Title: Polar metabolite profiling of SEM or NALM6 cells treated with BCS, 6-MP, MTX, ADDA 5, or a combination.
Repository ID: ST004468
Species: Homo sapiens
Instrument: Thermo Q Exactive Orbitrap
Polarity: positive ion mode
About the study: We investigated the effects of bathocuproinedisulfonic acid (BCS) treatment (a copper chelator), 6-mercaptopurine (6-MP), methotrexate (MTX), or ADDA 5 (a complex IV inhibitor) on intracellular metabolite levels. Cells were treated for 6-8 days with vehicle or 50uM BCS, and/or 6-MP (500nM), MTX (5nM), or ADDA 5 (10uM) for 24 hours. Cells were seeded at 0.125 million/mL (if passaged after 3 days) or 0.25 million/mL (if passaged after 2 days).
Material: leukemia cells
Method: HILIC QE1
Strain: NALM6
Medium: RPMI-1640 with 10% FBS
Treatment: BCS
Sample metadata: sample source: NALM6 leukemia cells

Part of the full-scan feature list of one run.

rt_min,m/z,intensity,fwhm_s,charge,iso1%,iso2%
9.01,354.227,1.2e5,13,-,-,-
9.01,188.103,1.1e5,16,-,-,-
9.01,135.055,9.3e4,30,-,-,-
9.04,275.134,1.2e5,11,-,-,-
9.04,178.159,8.9e4,19,-,-,-
9.06,100.112,6.0e5,51,-,-,-
9.06,489.114,5.9e5,13,-,-,-
9.06,339.069,3.3e5,13,-,-,-
9.06,280.102,3.1e5,18,-,-,-
9.06,391.134,2.6e5,38,-,-,-
9.06,350.015,2.4e5,8,-,-,-
9.06,786.598,1.8e5,13,-,-,-
9.06,307.113,1.3e5,21,-,-,-
9.06,150.127,1.3e5,14,-,-,-
9.06,315.080,1.2e5,21,-,-,-
9.06,338.156,1.2e5,84,-,-,-
9.06,146.980,9.2e4,21,-,-,-
9.06,433.107,8.0e4,10,-,-,-
9.09,245.113,6.4e5,18,-,-,-
9.09,166.062,5.8e5,19,-,-,-
9.09,302.086,5.2e5,16,-,-,-
9.09,124.094,4.2e5,13,-,-,-
9.09,256.094,3.3e5,34,-,-,-
9.09,124.078,2.8e5,27,-,-,-
9.09,258.037,2.4e5,16,-,-,-
9.09,166.057,2.1e5,19,-,-,-
9.09,122.071,2.1e5,64,-,-,-
9.09,277.150,1.9e5,16,-,-,-
9.09,248.123,1.7e5,77,-,-,-
9.09,233.085,1.4e5,42,-,-,-
9.09,170.044,1.3e5,63,-,-,-
9.12,166.077,5.3e5,27,-,-,-
9.12,366.083,1.6e5,34,-,-,-
9.12,124.098,1.5e5,40,-,-,-
9.12,131.085,1.2e5,13,-,-,-
9.12,157.133,1.1e5,22,-,-,-
9.12,124.073,9.9e4,10,-,-,-
9.12,91.724,7.7e4,8,-,-,-
9.14,273.119,3.5e5,18,-,-,-
9.14,124.096,2.7e5,67,-,-,-
9.14,166.086,2.4e5,11,-,-,-
9.14,72.044,1.9e5,19,-,-,-
9.14,139.074,1.6e5,13,-,-,-
9.14,211.071,1.4e5,116,-,-,-
9.14,144.029,1.1e5,10,-,-,-
9.17,315.058,8.8e5,16,1,9,-
9.17,205.081,5.6e5,26,-,-,-
9.17,337.040,2.3e5,18,-,-,-
9.17,172.072,1.1e5,6,-,-,-
9.17,97.039,1.1e5,10,-,-,-
9.20,212.043,3.7e5,11,-,-,-
9.20,85.028,2.0e5,29,-,-,-
9.20,143.045,1.6e5,76,-,-,-
9.20,198.060,1.3e5,18,-,-,-
9.20,174.997,1.3e5,27,-,-,-
9.20,74.023,1.3e5,19,-,-,-
9.20,144.138,9.5e4,16,-,-,-
9.22,260.052,6.9e5,13,-,-,-
9.22,166.080,3.7e5,18,-,-,-
9.22,450.018,3.0e5,18,-,-,-
9.22,166.013,2.5e5,8,-,-,-
9.22,150.055,1.6e5,84,-,-,-
9.22,118.050,1.2e5,30,-,-,-
9.22,112.075,1.2e5,47,-,-,-
9.22,103.039,1.1e5,19,-,-,-
9.25,167.068,5.5e5,22,-,-,-
9.25,192.086,2.4e5,29,-,-,-
9.25,121.069,2.2e5,21,-,-,-
9.25,358.097,1.8e5,32,-,-,-
9.25,231.061,1.4e5,26,-,-,-
9.25,282.034,1.4e5,6,-,-,-
9.25,378.169,1.1e5,11,-,-,-
9.25,252.107,1.0e5,18,-,-,-
9.25,206.102,9.3e4,16,-,-,-
9.25,302.097,7.5e4,21,-,-,-
9.28,446.094,5.5e5,18,-,-,-
9.28,221.076,4.6e5,53,-,-,-
9.28,190.070,3.4e5,37,-,-,-
9.28,252.071,3.1e5,27,-,-,-
9.28,420.098,2.4e5,18,-,-,-
9.28,352.087,2.0e5,40,-,-,-
9.28,410.073,1.8e5,26,-,-,-
9.28,360.113,1.8e5,24,-,-,-
9.28,384.094,1.6e5,24,-,-,-
9.28,148.054,1.6e5,22,-,-,-
9.28,463.118,1.2e5,10,-,-,-
9.28,184.108,1.1e5,13,-,-,-
9.28,348.092,8.7e4,16,-,-,-
9.28,272.076,8.6e4,11,-,-,-
9.30,295.113,8.8e5,10,-,-,-
9.30,322.076,8.1e5,22,-,-,-
9.30,277.102,7.5e5,6,-,-,-
9.30,384.076,6.8e5,11,-,-,-
9.30,428.083,6.6e5,18,-,-,-
9.30,251.087,6.3e5,10,-,-,-
9.30,260.076,6.1e5,32,-,-,-
9.30,303.082,5.1e5,26,-,-,-
9.30,255.064,4.3e5,11,-,-,-
9.30,138.055,4.2e5,56,-,-,-
9.30,351.103,3.6e5,30,-,-,-
